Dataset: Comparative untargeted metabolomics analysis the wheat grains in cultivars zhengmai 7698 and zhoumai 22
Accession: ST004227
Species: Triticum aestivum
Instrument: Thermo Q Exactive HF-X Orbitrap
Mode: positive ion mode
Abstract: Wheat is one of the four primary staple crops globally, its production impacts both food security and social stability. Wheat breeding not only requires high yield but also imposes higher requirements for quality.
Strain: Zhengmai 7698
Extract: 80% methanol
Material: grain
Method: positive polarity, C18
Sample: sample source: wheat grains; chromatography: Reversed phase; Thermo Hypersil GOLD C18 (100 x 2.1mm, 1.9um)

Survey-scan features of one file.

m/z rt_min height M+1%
199.0115 0.52 1.1e7 -
201.0071 0.52 5.7e6 -
234.9218 0.52 5.6e6 -
293.9344 0.52 5.2e6 -
265.9400 0.52 4.0e6 -
297.9280 0.52 3.6e6 -
103.0071 0.52 3.5e6 -
101.0089 0.52 3.4e6 -
133.0347 0.52 2.5e7 14
175.0282 0.52 2.0e7 -
167.0229 0.52 1.5e7 -
181.0386 0.52 1.3e7 -
261.1602 0.52 1.0e7 17
185.0422 0.52 9.9e6 -
153.0051 0.52 7.7e6 -
163.0280 0.52 6.8e6 -
247.0128 0.52 5.6e6 -
136.0045 0.52 5.5e6 -
235.1445 0.52 5.1e6 15
214.9179 0.52 5.1e6 -
131.0019 0.52 4.7e6 -
115.0392 0.52 3.3e6 -
246.9444 0.53 1.9e7 -
125.0392 0.53 1.7e7 -
102.9707 0.53 1.4e7 -
177.0437 0.53 1.3e7 -
145.0174 0.53 7.3e6 -
127.0351 0.53 7.0e6 -
278.9708 0.53 6.6e6 -
219.1132 0.53 6.1e6 17
139.0547 0.53 5.4e6 -
264.9550 0.53 4.4e6 -
161.0125 0.53 4.4e6 -
177.0075 0.53 4.3e6 -
243.1108 0.53 4.2e6 -
232.9285 0.53 3.4e6 -
248.9377 0.54 1.1e7 -
216.9115 0.54 4.7e6 -
153.0340 0.54 3.5e6 -
162.9919 0.54 3.4e6 -
304.2615 0.54 2.4e7 19
310.3108 0.54 6.8e6 -
366.2320 0.54 6.0e6 -
758.5702 0.54 5.2e6 -
256.2638 0.54 4.5e6 -
332.2929 0.54 4.2e6 -
381.2980 0.54 4.2e6 -
320.2354 0.54 4.1e6 -
302.2460 0.54 3.9e6 -
306.2795 0.54 3.8e6 27
280.2639 0.54 3.7e6 -
284.2949 0.54 3.5e6 -
203.0530 0.54 3.5e6 -
196.0033 0.55 2.0e7 -
173.0292 0.56 1.4e7 3
153.0548 0.58 1.1e7 9
124.0396 0.58 4.5e6 -
205.1339 0.59 2.4e7 13
123.0443 0.59 1.8e7 -
161.9815 0.59 3.8e6 -
159.0134 0.60 8.9e6 -
181.0499 0.60 5.8e6 10
129.0548 0.62 7.8e6 -
117.0550 0.62 6.2e6 -
125.0236 0.62 4.2e6 -
149.9721 0.64 3.3e6 -
132.9584 0.72 2.4e7 -
149.9612 0.72 2.2e7 -
155.0704 0.72 1.4e7 -
145.0496 0.72 1.4e7 -
139.0391 0.72 8.3e6 -
115.0393 0.72 5.5e6 -
181.9875 0.73 1.2e7 -
199.0604 0.75 2.6e7 -
123.0443 0.75 1.6e7 -
149.9612 0.78 2.4e7 -
141.0547 0.80 4.2e6 -
149.9612 0.83 2.6e7 -
155.0704 0.83 1.4e7 -
169.0500 0.87 5.1e6 -
140.0683 0.90 4.2e6 -
132.9584 0.91 2.3e7 -
118.0866 0.91 8.1e6 -
144.9977 0.91 5.6e6 -
140.0469 0.92 9.2e6 -
129.0548 0.92 5.6e6 -
176.9848 1.01 8.4e6 -
149.0236 1.01 3.5e6 12
175.9769 1.03 6.3e6 -
227.9387 1.03 5.1e6 -
132.9584 1.04 2.2e7 -
189.9926 1.04 1.6e7 -
118.9429 1.04 1.3e7 3
136.9534 1.04 1.2e7 -
135.9455 1.05 5.4e6 -
167.9718 1.06 1.1e7 -
129.0548 1.06 5.1e6 -
191.9723 1.08 9.4e6 -
177.9564 1.08 8.5e6 -
217.9880 1.08 4.3e6 -
308.9000 1.09 3.6e6 -
152.9694 1.10 2.0e7 -
154.9648 1.12 9.3e6 -
235.9467 1.12 7.7e6 15
177.0247 1.12 5.6e6 -
140.9491 1.12 5.4e6 -
249.9260 1.12 4.3e6 -
221.9311 1.12 4.3e6 -
181.9985 1.12 3.7e6 -
277.9574 1.12 3.7e6 -
163.9876 1.12 3.4e6 -
135.9566 1.13 2.1e7 -
139.9515 1.13 1.8e7 5
167.9829 1.13 1.5e7 -
253.9320 1.13 1.3e7 16
138.9537 1.13 1.3e7 -
121.9411 1.13 1.1e7 -
179.9830 1.13 1.1e7 -
102.0096 1.13 8.8e6 -
263.9417 1.13 8.6e6 16
178.9851 1.13 8.2e6 -
123.0141 1.13 6.7e6 16
193.9987 1.13 5.7e6 -
120.9433 1.13 5.6e6 -
161.9725 1.13 5.4e6 -
131.0555 1.13 5.3e6 14
128.0250 1.13 5.0e6 -
175.0454 1.13 3.8e6 -
191.0403 1.13 3.4e6 -
196.0143 1.13 3.4e6 -
120.0200 1.14 2.6e7 9
161.0660 1.14 2.2e7 13
146.0355 1.14 2.1e7 11
137.0296 1.14 1.9e7 14
151.0089 1.14 1.8e7 12
163.0453 1.14 1.7e7 12
165.0246 1.14 1.2e7 12
200.9734 1.14 1.1e7 25
117.0400 1.14 1.1e7 16
151.0453 1.14 1.0e7 14
114.9879 1.14 9.5e6 13
161.0297 1.14 9.2e6 11
267.9476 1.14 8.0e6 23
160.0512 1.14 7.9e6 13
165.0610 1.14 7.4e6 18
107.0012 1.14 7.4e6 -
247.0152 1.14 6.9e6 28
231.0353 1.14 6.8e6 14
185.0662 1.14 6.5e6 -
187.0818 1.14 6.5e6 -
235.9213 1.14 6.4e6 -
133.9991 1.14 5.9e6 12
177.0610 1.14 5.8e6 -
106.0045 1.14 4.9e6 -
204.9288 1.14 4.4e6 -
249.9371 1.14 4.3e6 -
261.0309 1.14 3.7e6 25
190.9890 1.14 3.5e6 -
185.0297 1.14 3.5e6 -
160.9745 1.14 3.4e6 -
116.9862 1.15 1.7e7 -
134.0355 1.15 1.1e7 11
216.9509 1.15 1.0e7 11
120.9813 1.15 1.0e7 -
232.9232 1.15 6.9e6 15
129.0398 1.15 6.7e6 -
143.0018 1.15 6.5e6 -
234.9615 1.15 5.6e6 -
148.0511 1.15 4.9e6 -
214.9890 1.15 4.7e6 -
148.9761 1.15 4.6e6 -
189.0247 1.15 3.9e6 -
102.9707 1.16 1.4e7 -
126.0916 1.17 2.3e7 7
144.1020 1.17 7.6e6 -
143.1180 1.17 6.6e6 -
133.0973 1.18 3.8e6 -
131.1293 1.19 6.8e6 -
156.0422 1.20 3.6e6 -
320.8664 1.21 2.7e7 15
336.8439 1.21 1.2e7 -
236.9051 1.21 1.0e7 13
223.0248 1.21 8.7e6 -
199.0846 1.21 7.7e6 -
404.8278 1.21 6.7e6 -
354.8164 1.21 4.2e6 -
355.8144 1.21 3.5e6 -
237.0404 1.22 1.2e7 -
488.7895 1.22 8.4e6 19
572.7512 1.22 4.2e6 20
352.8162 1.22 3.9e6 -
504.7667 1.22 3.4e6 -
390.9477 1.22 3.4e6 -
626.6929 1.22 2.4e7 9
442.7962 1.22 2.2e7 7
546.7280 1.22 1.7e7 8
231.9888 1.22 1.4e7 8
710.6543 1.22 1.3e7 -
294.8434 1.22 1.1e7 -
358.8349 1.22 1.1e7 -
